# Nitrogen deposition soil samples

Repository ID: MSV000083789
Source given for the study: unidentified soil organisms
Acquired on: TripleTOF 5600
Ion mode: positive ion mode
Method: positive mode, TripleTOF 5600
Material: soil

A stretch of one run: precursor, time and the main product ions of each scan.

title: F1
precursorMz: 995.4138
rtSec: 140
peak_mz: [127.035,159.061,159.074,177.075,178.077,353.143,561.221,561.248,705.320]
relInt: [2,7,7,100,10,39,9,9,36]

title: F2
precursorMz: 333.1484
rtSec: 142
peak_mz: [46.070,79.056,84.959,91.053,98.988,139.073,157.094,170.928,171.061,197.087,333.150]
relInt: [6,4,5,1,6,4,6,6,4,4,100]

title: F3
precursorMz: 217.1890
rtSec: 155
peak_mz: [46.068,55.056,56.968,69.072,83.049,84.961,89.063,101.060,109.100,111.043,111.118,128.060,155.070,173.080]
relInt: [85,64,17,95,68,32,20,20,46,100,53,24,65,49]

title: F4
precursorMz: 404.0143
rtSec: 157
peak_mz: [58.069,132.102,134.105,192.963,226.072,261.051,281.044,387.106]
relInt: [3,100,4,16,3,9,4,3]

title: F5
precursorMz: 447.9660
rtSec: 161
peak_mz: [132.101,147.067,219.116,236.910,368.008,368.017]
relInt: [100,2,5,3,5,3]

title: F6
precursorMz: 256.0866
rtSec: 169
peak_mz: [45.038,84.961,89.060,101.949,109.989,133.094,137.027,149.023,155.038,191.036,192.069,194.051,208.061,210.080]
relInt: [6,15,18,6,6,8,8,7,7,6,14,8,8,100]

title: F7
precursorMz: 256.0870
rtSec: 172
peak_mz: [45.037,84.959,89.061,132.999,133.093,137.026,140.917,170.925,175.044,191.037,210.079,214.910,214.919,228.090]
relInt: [12,22,18,10,10,9,24,28,10,7,100,8,12,16]

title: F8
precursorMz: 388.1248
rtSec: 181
peak_mz: [73.049,101.948,127.079,129.054,250.977,266.986,267.003,281.041,287.022,335.156,353.149,355.074,371.118,388.120]
relInt: [27,7,7,44,14,10,36,7,8,16,6,100,17,20]

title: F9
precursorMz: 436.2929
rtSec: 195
peak_mz: [46.071,87.045,149.023,150.054,156.893,158.086,167.073,181.082,238.069,350.257,383.211,436.290]
relInt: [4,42,4,2,1,2,1,1,1,18,2,100]

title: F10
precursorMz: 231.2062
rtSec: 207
peak_mz: [46.069,67.054,69.068,72.938,81.069,84.959,85.066,91.052,95.047,101.951,112.902,113.967,160.057,171.055]
relInt: [100,9,8,16,39,40,18,11,12,21,10,10,12,34]

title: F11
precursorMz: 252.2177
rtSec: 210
peak_mz: [46.068,73.030,84.962,101.059,114.952,150.057,172.996,178.050,188.971,189.971,196.061,205.999,207.161,210.077]
relInt: [100,5,6,8,7,5,5,5,8,12,15,20,4,7]

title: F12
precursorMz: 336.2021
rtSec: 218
peak_mz: [46.067,69.031,84.962,107.045,119.072,119.076,160.951,160.991,161.099,169.057,186.880,214.917,215.137,215.932]
relInt: [100,4,13,7,13,5,15,9,3,12,13,7,3,17]

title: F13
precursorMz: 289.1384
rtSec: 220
peak_mz: [84.961,112.989,131.009,205.081,271.108]
relInt: [100,16,24,59,34]

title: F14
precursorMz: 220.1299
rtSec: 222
peak_mz: [55.936,56.946,72.937,100.929,100.940,100.966,117.934,118.940]
relInt: [8,31,48,77,31,51,100,44]

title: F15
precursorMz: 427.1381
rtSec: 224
peak_mz: [98.976,109.100,119.084,147.045,161.085,182.987,183.119,189.127,197.099,211.062,293.092,321.051,381.063,427.135]
relInt: [9,2,4,5,3,6,6,6,6,6,14,15,4,100]

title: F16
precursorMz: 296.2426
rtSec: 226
peak_mz: [45.037,46.068,57.076,73.025,80.053,87.047,89.061,101.098,145.122,149.024,195.129,251.165,251.189,296.243]
relInt: [5,100,7,7,3,6,21,10,5,18,3,3,21,6]

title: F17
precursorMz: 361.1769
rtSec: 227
peak_mz: [77.040,91.054,121.065,123.082,139.076,151.074,180.103,222.112,224.130,259.137,301.138,343.099,343.178,361.174]
relInt: [10,8,42,15,7,100,11,6,7,9,11,8,13,98]

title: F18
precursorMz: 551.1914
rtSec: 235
peak_mz: [133.064,167.072,173.062,175.042,223.064,261.085,279.103,309.077,309.120,310.081,325.108,337.114,355.118,551.187]
relInt: [29,29,17,21,45,12,15,13,20,55,49,41,28,100]

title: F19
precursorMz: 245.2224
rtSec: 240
peak_mz: [46.068,55.933,72.937,84.958,96.959,102.948,113.962,116.963,185.951]
relInt: [18,12,100,20,11,5,54,17,29]

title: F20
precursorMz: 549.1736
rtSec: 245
peak_mz: [133.065,167.068,175.036,223.063,264.080,265.086,277.088,292.062,310.087,325.105,337.104,496.225,531.149,549.179]
relInt: [10,10,10,16,15,11,14,12,32,41,19,14,14,100]

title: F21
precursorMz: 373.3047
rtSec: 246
peak_mz: [73.048,147.041,159.043,177.055,219.183,223.093,250.981,252.968,255.131,268.993,275.200,292.235,293.206,357.069]
relInt: [78,26,23,38,21,27,28,29,23,100,59,31,31,20]

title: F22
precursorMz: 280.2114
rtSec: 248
peak_mz: [46.068,57.072,65.041,66.047,121.029,122.032,149.022,150.028]
relInt: [58,5,6,6,32,7,100,76]

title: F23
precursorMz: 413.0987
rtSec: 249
peak_mz: [203.015,204.030,233.067,241.033,267.188,269.060,299.030,300.039,319.069,324.104,328.087,369.108,369.145,413.093]
relInt: [7,8,11,7,11,8,16,8,43,6,8,100,7,43]

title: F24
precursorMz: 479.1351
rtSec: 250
peak_mz: [241.048,242.052,254.060,270.047,271.059,372.119,401.181,421.108,444.243,449.120,461.120,462.233,462.270,479.135]
relInt: [26,4,10,10,7,5,5,4,4,8,24,4,4,100]

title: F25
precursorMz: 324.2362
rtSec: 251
peak_mz: [46.068,121.030,135.080,149.022,289.180,324.241]
relInt: [100,9,8,30,3,21]

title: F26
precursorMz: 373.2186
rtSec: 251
peak_mz: [73.047,252.969,268.997,275.201,292.224,300.061,310.239,311.091,315.078,329.098,343.076,357.063,357.079,358.112]
relInt: [21,20,33,19,21,16,30,19,17,17,100,21,22,38]

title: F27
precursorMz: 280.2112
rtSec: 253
peak_mz: [45.038,46.068,57.075,65.041,73.029,93.036,94.034,121.036,122.028,133.048,135.940,149.024,150.026]
relInt: [5,28,3,5,4,7,5,7,12,4,4,100,81]

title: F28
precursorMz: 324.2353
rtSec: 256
peak_mz: [46.069,69.069,74.101,79.054,81.076,84.962,87.042,105.070,123.082,131.081,149.023,324.231]
relInt: [100,5,5,3,6,10,12,13,21,7,78,39]

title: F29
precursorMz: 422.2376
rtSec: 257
peak_mz: [46.068,69.037,100.109,155.071,161.106,173.083,181.092,205.105,313.098,323.121,364.108,377.171,387.157,422.235]
relInt: [51,21,14,27,59,14,15,21,19,19,28,28,21,100]

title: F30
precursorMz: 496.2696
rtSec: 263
peak_mz: [173.094,225.130,267.169,268.126,294.139,394.232,433.279,443.233,443.254,460.244,461.221,461.299,478.263,496.266]
relInt: [26,20,21,27,22,52,41,31,83,35,28,21,100,87]
